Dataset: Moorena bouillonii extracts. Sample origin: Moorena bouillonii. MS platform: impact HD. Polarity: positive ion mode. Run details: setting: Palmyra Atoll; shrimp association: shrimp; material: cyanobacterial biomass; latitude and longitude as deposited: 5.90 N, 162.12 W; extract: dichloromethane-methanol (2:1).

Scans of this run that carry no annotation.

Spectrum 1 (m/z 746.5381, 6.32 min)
495.2902, 999; 746.5314, 700; 311.2463, 658; 210.1301, 133; 312.2507, 118; 156.1160, 113; 496.2933, 94; 262.1273, 90; 492.3268, 80; 616.3895, 72; 362.1837, 71; 489.2876, 67; 522.3547, 61; 744.7361, 58; 127.0131, 37; 337.1900, 37; 464.2897, 36; 211.1369, 36; 121.0732, 35; 549.4471, 32; 241.1248, 30

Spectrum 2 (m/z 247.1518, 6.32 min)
124.0607, 999; 148.0630, 216; 107.0326, 115; 165.0898, 113; 189.0925, 69; 125.0609, 51; 108.0351, 35; 91.0227, 32

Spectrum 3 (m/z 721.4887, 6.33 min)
721.4883, 999; 495.2898, 185; 467.2574, 106; 496.2929, 58; 311.2463, 27; 468.2622, 26; 210.1311, 26; 283.2126, 16; 497.2935, 12; 237.2046, 10; 127.0129, 9; 469.2651, 9; 473.3058, 8; 312.2527, 8; 445.2719, 6; 185.0229, 6

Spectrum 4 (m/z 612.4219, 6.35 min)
312.1694, 999; 100.0828, 393; 157.0634, 358; 185.0607, 347; 84.9970, 308; 210.1305, 267; 156.1150, 237; 313.1721, 186; 284.1729, 141; 103.0105, 94; 186.0643, 66; 285.1731, 52; 151.0885, 46; 211.1369, 42; 109.0751, 37; 355.0601, 35; 314.1746, 33; 158.0678, 32; 147.0933, 31

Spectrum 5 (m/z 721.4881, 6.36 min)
721.4881, 999; 495.2896, 176; 467.2578, 95; 496.2924, 59; 210.1313, 28; 311.2469, 25; 283.2147, 20; 468.2647, 20; 237.2070, 11; 473.3094, 10; 497.2991, 10; 312.2487, 9; 719.4229, 9; 264.1455, 8; 185.0205, 7; 284.2189, 7; 121.0738, 5

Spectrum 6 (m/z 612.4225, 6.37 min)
312.1696, 999; 185.0613, 491; 157.0630, 356; 84.9968, 304; 100.0836, 250; 313.1734, 242; 156.1166, 227; 210.1298, 186; 284.1740, 119; 211.1338, 42; 186.0624, 40; 101.0871, 40; 285.1757, 36; 314.1769, 31; 103.0101, 31

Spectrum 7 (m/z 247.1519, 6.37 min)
124.0602, 999; 148.0639, 249; 165.0924, 126; 125.0633, 100; 107.0334, 60; 83.0288, 44

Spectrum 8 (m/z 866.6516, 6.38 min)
566.4041, 999; 339.2437, 935; 567.4062, 381; 340.2476, 267; 155.0469, 188; 210.1308, 184; 156.1157, 162; 100.0822, 150; 183.0460, 130; 568.4085, 108; 439.3002, 73; 239.2227, 72; 564.3892, 53; 82.9814, 43; 337.2231, 38; 516.3615, 33; 743.5270, 31; 565.3912, 31; 240.2265, 30

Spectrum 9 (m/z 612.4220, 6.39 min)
312.1691, 999; 185.0616, 430; 84.9968, 287; 156.1158, 260; 100.0826, 249; 157.0631, 240; 313.1717, 207; 210.1320, 182; 284.1730, 96; 186.0632, 53; 158.0695, 44; 157.1191, 36; 285.1782, 31; 301.2414, 30

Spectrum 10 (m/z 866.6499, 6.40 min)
566.4034, 999; 339.2435, 898; 567.4077, 321; 340.2462, 195; 100.0828, 170; 155.0470, 161; 210.1312, 159; 156.1155, 143; 239.2212, 128; 183.0448, 109; 568.4139, 70; 439.2976, 61; 341.2529, 44; 82.9816, 39; 564.3879, 38; 240.2239, 31

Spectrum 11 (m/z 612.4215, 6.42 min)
312.1694, 999; 185.0605, 535; 84.9969, 440; 100.0820, 388; 157.0633, 351; 156.1155, 262; 210.1313, 217; 313.1711, 184; 284.1726, 127; 186.0649, 49; 211.1347, 38; 103.0111, 35; 121.0722, 31

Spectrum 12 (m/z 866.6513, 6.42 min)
339.2438, 999; 566.4033, 955; 567.4064, 422; 155.0474, 267; 340.2462, 261; 210.1301, 208; 100.0826, 161; 156.1155, 153; 183.0447, 145; 568.4127, 134; 239.2220, 133; 82.9801, 47; 569.4206, 39; 564.3922, 39; 439.3002, 38; 184.0479, 35; 301.2361, 34; 341.2537, 32; 864.5789, 30

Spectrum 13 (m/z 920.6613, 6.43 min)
920.6588, 999; 210.1305, 374; 511.3221, 85; 411.2644, 78; 765.5269, 68; 618.4403, 67; 638.4188, 62; 211.1335, 55; 733.4962, 44; 156.1166, 42; 888.6345, 41; 734.5057, 38; 917.6163, 36; 622.4568, 35; 312.1734, 35; 479.2933, 33; 619.4409, 33; 279.2558, 32; 664.4160, 31; 379.2321, 29; 166.0629, 26; 889.6207, 23

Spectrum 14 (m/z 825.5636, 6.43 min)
825.5637, 999; 210.1298, 180; 383.2839, 57; 823.5429, 55; 100.0830, 46; 211.1339, 45; 182.1324, 42; 156.1150, 28; 822.5560, 28; 311.2441, 23; 319.2132, 20; 384.2889, 20; 522.3932, 19; 440.2697, 19; 443.2720, 18; 823.4422, 18; 406.2664, 18; 546.3709, 18; 495.2912, 17

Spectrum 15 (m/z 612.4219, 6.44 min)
312.1694, 999; 185.0610, 462; 84.9967, 415; 100.0828, 399; 157.0634, 364; 156.1153, 310; 313.1727, 191; 210.1325, 169; 284.1734, 92; 103.0103, 77; 158.0672, 67; 285.1765, 46; 211.1339, 43; 86.0004, 35; 314.1718, 30

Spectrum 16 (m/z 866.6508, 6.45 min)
566.4036, 999; 339.2441, 805; 567.4069, 357; 155.0472, 227; 100.0830, 207; 340.2473, 184; 210.1306, 168; 239.2206, 159; 156.1158, 157; 183.0458, 134; 568.4142, 93; 439.3048, 47; 185.0610, 42; 863.5857, 35; 312.1695, 33; 211.1337, 32; 564.3856, 30

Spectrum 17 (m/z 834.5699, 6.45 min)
210.1313, 999; 211.1338, 137; 834.5647, 49

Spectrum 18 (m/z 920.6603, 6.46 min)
920.6592, 999; 210.1307, 550; 618.4399, 220; 156.1150, 112; 622.4556, 105; 749.5252, 101; 638.4219, 84; 765.5311, 83; 511.3229, 82; 619.4442, 69; 733.4974, 64; 411.2647, 62; 211.1367, 56; 750.5320, 51; 100.0840, 47; 592.4200, 46; 917.6254, 40; 586.4393, 36; 606.4039, 36; 491.3307, 35; 391.2801, 32; 623.4650, 32

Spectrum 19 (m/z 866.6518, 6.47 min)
339.2441, 999; 566.4055, 871; 567.4076, 389; 239.2215, 249; 210.1304, 243; 155.0468, 215; 568.4183, 210; 340.2450, 183; 100.0833, 177; 185.0606, 134; 183.0460, 130; 156.1158, 125; 564.3829, 82; 312.1713, 72; 863.5866, 65; 101.0872, 61; 337.2310, 60; 82.9820, 60; 211.1373, 59; 864.5928, 41; 156.0518, 33; 301.2373, 33

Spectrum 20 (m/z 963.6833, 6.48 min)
963.6818, 999; 210.1310, 481; 532.3703, 222; 419.2837, 152; 650.3973, 106; 533.3704, 83; 156.1154, 79; 652.4144, 75; 548.3663, 71; 616.3979, 67; 211.1346, 55; 562.3479, 52; 476.3020, 50; 634.4035, 34; 489.2862, 31; 262.1269, 29; 651.4065, 28; 362.1897, 28; 420.2862, 28; 617.3957, 27; 250.1288, 26; 797.5113, 25

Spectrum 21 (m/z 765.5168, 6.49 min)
765.5171, 999; 495.2903, 577; 496.2936, 193; 311.2466, 129; 509.3062, 76; 210.1311, 68; 497.3040, 41; 510.3031, 28; 763.5372, 23; 473.3110, 23; 105.0408, 21; 237.2053, 20; 301.0766, 20; 156.1172, 19; 284.8027, 18; 353.2615, 17

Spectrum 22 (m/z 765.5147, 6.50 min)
765.5158, 999; 495.2894, 678; 496.2921, 232; 509.3070, 122; 311.2485, 92; 210.1311, 62; 497.2972, 39; 312.2487, 28; 237.2035, 28; 763.5135, 25; 156.1149, 24; 762.5500, 22

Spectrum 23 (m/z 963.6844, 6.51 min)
963.6815, 999; 210.1307, 523; 532.3678, 382; 419.2816, 249; 650.3984, 179; 652.4133, 157; 476.3070, 112; 211.1344, 110; 548.3642, 94; 616.3994, 81; 562.3417, 79; 533.3745, 77; 651.4035, 73; 156.1164, 66; 377.2319, 61; 961.6227, 61; 576.3615, 57; 420.2891, 56; 534.3784, 51; 370.2649, 42; 362.1851, 41; 960.6891, 39

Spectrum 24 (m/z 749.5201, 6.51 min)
749.5192, 999; 747.5043, 424; 495.2890, 202; 311.2482, 150; 312.2502, 53; 493.2749, 50; 210.1297, 50; 496.2895, 38; 746.7360, 20; 747.7441, 19; 156.1162, 18; 494.2800, 17; 284.8017, 15; 123.0903, 14; 220.1984, 14; 351.2430, 13; 309.2328, 13; 237.2037, 13

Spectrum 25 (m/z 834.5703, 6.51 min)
210.1313, 999; 211.1341, 128; 156.1166, 78; 834.5701, 67; 534.3663, 39; 100.0820, 36; 536.3901, 35; 766.5123, 34; 166.0666, 31; 538.3655, 30

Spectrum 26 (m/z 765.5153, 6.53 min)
765.5132, 999; 495.2913, 489; 496.2914, 158; 509.3069, 143; 311.2469, 59; 210.1295, 57; 510.3059, 52; 497.2957, 39; 312.2524, 23; 763.5229, 20; 481.2715, 17; 237.2057, 17; 309.2314, 16; 313.2570, 15

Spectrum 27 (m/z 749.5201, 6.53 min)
749.5204, 999; 495.2902, 369; 747.5055, 271; 311.2482, 228; 496.2949, 86; 312.2507, 47; 210.1324, 38; 156.1143, 26; 313.2551, 19; 497.3001, 18; 351.2380, 15; 493.2750, 15; 237.2039, 14; 309.2325, 13; 83.0533, 13; 746.7232, 12; 96.9988, 11

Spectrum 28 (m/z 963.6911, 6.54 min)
963.6801, 999; 532.3704, 771; 419.2819, 654; 210.1308, 471; 650.3996, 424; 652.4127, 302; 533.3734, 283; 548.3668, 260; 476.3065, 209; 562.3490, 150; 651.4008, 116; 211.1350, 115; 333.2424, 102; 178.1001, 101; 220.1505, 99; 420.2857, 96; 653.4156, 87; 616.3956, 87; 377.2355, 85; 479.2679, 74; 961.6266, 72; 605.4040, 66

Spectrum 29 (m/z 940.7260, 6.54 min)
312.1698, 999; 210.1309, 522; 227.1345, 471; 313.1719, 215; 100.0826, 161; 226.1281, 133; 640.4772, 127; 185.0599, 125; 156.1156, 105; 328.1662, 80; 284.1708, 73; 228.1389, 67; 283.1656, 63; 641.4817, 63; 315.1564, 60; 622.4683, 59; 211.1345, 58; 227.0995, 48; 198.1295, 47; 157.0635, 45; 330.1813, 40

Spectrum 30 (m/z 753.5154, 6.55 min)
753.5159, 999; 495.2897, 721; 750.5242, 308; 496.2934, 202; 751.5259, 116; 311.2474, 65; 497.3018, 56; 749.5179, 43; 210.1299, 38; 498.3056, 26; 237.2053, 23; 312.2502, 22

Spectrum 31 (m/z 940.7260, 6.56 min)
312.1692, 999; 227.1351, 480; 210.1320, 309; 313.1729, 181; 100.0829, 152; 226.1281, 125; 156.1156, 115; 640.4790, 105; 185.0618, 95; 328.1657, 87; 228.1388, 67; 284.1729, 64; 227.0991, 60; 315.1567, 57; 211.1341, 51; 283.1660, 47; 622.4669, 47; 157.0627, 40; 641.4819, 38; 330.1821, 35

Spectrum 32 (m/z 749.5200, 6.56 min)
749.5192, 999; 495.2904, 518; 311.2473, 353; 747.5035, 192; 312.2491, 111; 496.2934, 71; 497.3053, 53; 210.1301, 42; 237.2068, 33; 313.2557, 31; 156.1146, 20; 421.2584, 16

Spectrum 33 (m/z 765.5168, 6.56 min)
765.5156, 999; 495.2888, 595; 496.2916, 136; 509.3094, 87; 311.2487, 85; 210.1299, 31; 312.2505, 24; 497.3041, 24; 237.2043, 19

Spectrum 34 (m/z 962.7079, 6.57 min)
532.3711, 999; 419.2827, 752; 650.3992, 512; 652.4137, 376; 210.1311, 343; 533.3709, 266; 476.3048, 219; 420.2869, 197; 548.3671, 186; 562.3435, 175; 653.4167, 150; 651.4043, 137; 220.1490, 110; 250.1266, 109; 178.0984, 92; 477.3103, 91; 634.4036, 90; 363.2158, 85; 549.3673, 82; 377.2354, 77; 156.1159, 71; 962.6979, 67

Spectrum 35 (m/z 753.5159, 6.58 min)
753.5154, 999; 495.2895, 567; 750.5229, 248; 496.2935, 165; 751.5283, 86; 497.3035, 74; 311.2487, 66; 749.5196, 33; 312.2523, 29; 243.0692, 18

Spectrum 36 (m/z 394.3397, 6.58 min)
394.3401, 999; 134.0713, 127; 322.2432, 50; 323.2513, 32; 135.0751, 8; 324.2550, 5

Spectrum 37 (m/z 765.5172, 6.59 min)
765.5156, 999; 495.2891, 529; 496.2936, 157; 509.3074, 119; 311.2472, 58; 210.1302, 50; 156.1156, 32; 243.0673, 27; 312.2497, 26; 763.5270, 18; 510.3084, 17; 497.2895, 16

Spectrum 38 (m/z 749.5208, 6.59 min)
749.5201, 999; 495.2897, 752; 311.2474, 418; 496.2946, 139; 312.2504, 100; 747.5070, 95; 497.3040, 66; 313.2609, 35; 237.2037, 31; 551.4710, 27

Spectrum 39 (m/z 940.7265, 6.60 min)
312.1697, 999; 227.1340, 391; 210.1306, 192; 313.1722, 144; 226.1265, 124; 100.0828, 124; 185.0610, 118; 156.1157, 111; 640.4800, 97; 328.1663, 79; 315.1568, 71; 228.1389, 65; 283.1651, 62; 227.0993, 57; 641.4814, 46; 622.4709, 43; 937.6370, 38; 157.0621, 35; 938.6362, 34; 284.1708, 31; 198.1310, 30

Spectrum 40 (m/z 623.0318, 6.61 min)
623.0313, 999; 540.0042, 915; 477.9861, 357; 558.0143, 303; 393.9633, 208; 475.9893, 206; 455.9833, 197; 413.9711, 139; 415.9663, 129; 331.9439, 108; 541.0065, 95; 351.9510, 90; 289.9310, 61; 457.9792, 58; 290.9153, 46; 353.9471, 44; 269.9235, 43; 329.9481, 41; 373.9562, 38; 125.9652, 38

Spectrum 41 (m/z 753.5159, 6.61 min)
753.5154, 999; 495.2899, 612; 750.5232, 207; 496.2928, 183; 311.2468, 98; 497.3024, 91; 751.5264, 71; 749.5225, 33; 498.3051, 24; 312.2495, 22

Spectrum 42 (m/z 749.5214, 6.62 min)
749.5196, 999; 495.2893, 632; 311.2473, 295; 497.3031, 133; 496.2928, 114; 312.2510, 70; 313.2629, 60; 747.5051, 48; 551.4665, 23; 498.3066, 23

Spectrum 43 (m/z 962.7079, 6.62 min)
532.3715, 999; 419.2827, 802; 210.1310, 529; 533.3745, 402; 650.4000, 383; 652.4122, 382; 548.3635, 286; 476.3056, 235; 562.3456, 213; 651.4030, 199; 420.2834, 178; 220.1500, 168; 632.3860, 165; 563.3469, 129; 653.4141, 122; 962.7054, 117; 250.1252, 102; 634.4039, 94; 156.1165, 89; 495.2617, 84; 377.2296, 81; 333.2440, 81

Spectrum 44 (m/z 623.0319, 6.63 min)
623.0314, 999; 540.0037, 924; 477.9850, 366; 558.0155, 307; 475.9897, 219; 393.9637, 203; 455.9822, 198; 413.9695, 139; 415.9651, 134; 331.9435, 116; 541.0064, 108; 351.9514, 83; 289.9312, 78; 457.9803, 52; 287.9353, 46; 353.9465, 42; 478.9859, 42; 269.9233, 40; 373.9561, 40; 333.9396, 38; 290.9152, 38; 291.9261, 38

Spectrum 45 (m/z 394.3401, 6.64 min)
394.3398, 999; 134.0714, 123; 322.2426, 46; 323.2498, 31; 135.0743, 14; 324.2521, 6

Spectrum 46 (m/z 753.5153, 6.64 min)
753.5157, 999; 495.2895, 480; 750.5230, 206; 496.2922, 173; 497.3048, 166; 311.2465, 156; 751.5262, 69; 498.3069, 50; 749.5220, 30; 312.2497, 24; 243.0680, 18; 313.2591, 17; 473.3067, 15

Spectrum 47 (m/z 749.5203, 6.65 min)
749.5212, 999; 495.2894, 665; 311.2467, 408; 497.3047, 192; 496.2922, 155; 313.2637, 139; 747.5070, 106; 312.2498, 89; 210.1311, 25; 498.3161, 23

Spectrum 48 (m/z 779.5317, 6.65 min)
779.5308, 999; 495.2889, 613; 496.2911, 164; 355.0606, 105; 311.2476, 50; 299.0482, 47; 210.1308, 42; 285.0011, 33; 356.0618, 32; 359.0221, 31; 497.2919, 29; 357.0579, 27; 223.0471, 26; 371.0952, 25; 300.0500, 23; 429.0818, 21; 312.2512, 19; 373.0901, 19

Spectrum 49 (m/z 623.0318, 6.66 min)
623.0315, 999; 540.0037, 838; 477.9855, 324; 558.0151, 265; 475.9895, 199; 393.9635, 164; 455.9827, 155; 413.9698, 118; 415.9658, 111; 541.0068, 91; 331.9443, 90; 351.9510, 76; 457.9791, 55; 289.9314, 52; 478.9830, 40; 353.9466, 39; 290.9154, 37; 269.9233, 37; 559.0157, 37; 333.9393, 36

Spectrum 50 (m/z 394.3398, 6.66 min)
394.3399, 999; 134.0712, 112; 322.2431, 39; 323.2495, 38; 135.0751, 13; 324.2555, 8; 355.2427, 7

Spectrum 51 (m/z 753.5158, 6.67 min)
753.5152, 999; 495.2896, 552; 311.2469, 210; 496.2929, 168; 750.5238, 161; 497.3010, 92; 751.5261, 72; 312.2495, 35; 498.3067, 27; 749.5239, 22; 237.2044, 17

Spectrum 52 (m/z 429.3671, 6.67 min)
165.0692, 999; 177.0710, 194; 205.1046, 172; 163.0901, 167; 191.0878, 135; 166.0720, 130; 149.0732, 130; 429.3669, 108; 219.1215, 89; 137.0707, 68; 233.1367, 64; 177.1070, 53; 175.0927, 45; 201.1073, 42; 289.2038, 38; 261.1685, 36; 189.1084, 35; 95.0553, 35; 135.0562, 34; 159.0954, 31

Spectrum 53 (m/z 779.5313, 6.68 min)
779.5310, 999; 495.2893, 642; 496.2924, 179; 355.0630, 87; 311.2498, 43; 497.2965, 34; 299.0507, 34; 359.0189, 31; 356.0641, 30; 312.2493, 26; 371.0938, 22; 223.0458, 21

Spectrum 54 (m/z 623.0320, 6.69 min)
623.0315, 999; 540.0041, 972; 477.9851, 381; 558.0142, 313; 475.9898, 207; 393.9631, 203; 455.9827, 180; 413.9699, 133; 415.9659, 130; 331.9436, 109; 541.0065, 93; 351.9507, 84; 289.9309, 65; 457.9774, 50; 395.9580, 49; 287.9358, 45; 373.9557, 41; 353.9472, 41; 290.9143, 41; 478.9846, 39; 291.9263, 37; 269.9232, 36

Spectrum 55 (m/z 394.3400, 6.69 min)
394.3400, 999; 134.0715, 124; 322.2427, 42; 323.2501, 32; 135.0749, 12; 324.2499, 6

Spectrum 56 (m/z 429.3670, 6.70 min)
165.0693, 999; 191.0875, 174; 163.0900, 168; 177.0707, 162; 205.1041, 157; 429.3665, 128; 166.0724, 110; 149.0726, 108; 219.1206, 82; 175.0908, 58; 201.1085, 43; 137.0714, 43; 233.1370, 40; 109.0727, 36; 135.0555, 34; 187.0927, 34; 159.0947, 34; 139.0503, 33

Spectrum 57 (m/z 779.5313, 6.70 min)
779.5314, 999; 495.2897, 686; 496.2939, 187; 355.0607, 156; 356.0615, 79; 299.0490, 78; 359.0202, 74; 311.2448, 63; 223.0470, 51; 357.0592, 48; 371.0947, 41; 497.2956, 39; 284.9987, 36; 429.0831, 29; 723.5027, 25; 300.0514, 24; 281.0398, 24; 210.1291, 23; 473.3102, 21

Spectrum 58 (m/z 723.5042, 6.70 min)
723.5041, 999; 495.2893, 148; 469.2724, 81; 496.2926, 45; 311.2480, 32; 237.2046, 27; 470.2775, 19; 285.2294, 13; 312.2485, 9; 497.2952, 8; 721.5006, 8; 219.1930, 7; 210.1297, 7; 561.4514, 7; 185.0210, 6; 97.0706, 6; 720.5130, 6; 149.1072, 5; 535.2672, 5

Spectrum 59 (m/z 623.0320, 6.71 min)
623.0319, 999; 540.0043, 926; 477.9851, 364; 558.0151, 327; 393.9633, 209; 475.9892, 208; 455.9815, 181; 413.9701, 131; 415.9665, 118; 331.9437, 116; 541.0067, 103; 351.9511, 73; 289.9311, 64; 457.9787, 59; 353.9475, 45; 373.9566, 44; 269.9237, 43; 395.9601, 42; 290.9153, 40; 291.9262, 38; 478.9830, 38; 559.0189, 37

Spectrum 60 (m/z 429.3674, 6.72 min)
165.0692, 999; 177.0704, 175; 163.0895, 170; 205.1036, 170; 191.0868, 156; 429.3671, 127; 149.0727, 125; 166.0730, 106; 219.1203, 94; 175.0895, 63; 137.0713, 52; 233.1367, 46; 201.1083, 45; 159.0934, 39; 187.0914, 36; 135.0557, 35; 177.1065, 34; 179.0851, 32
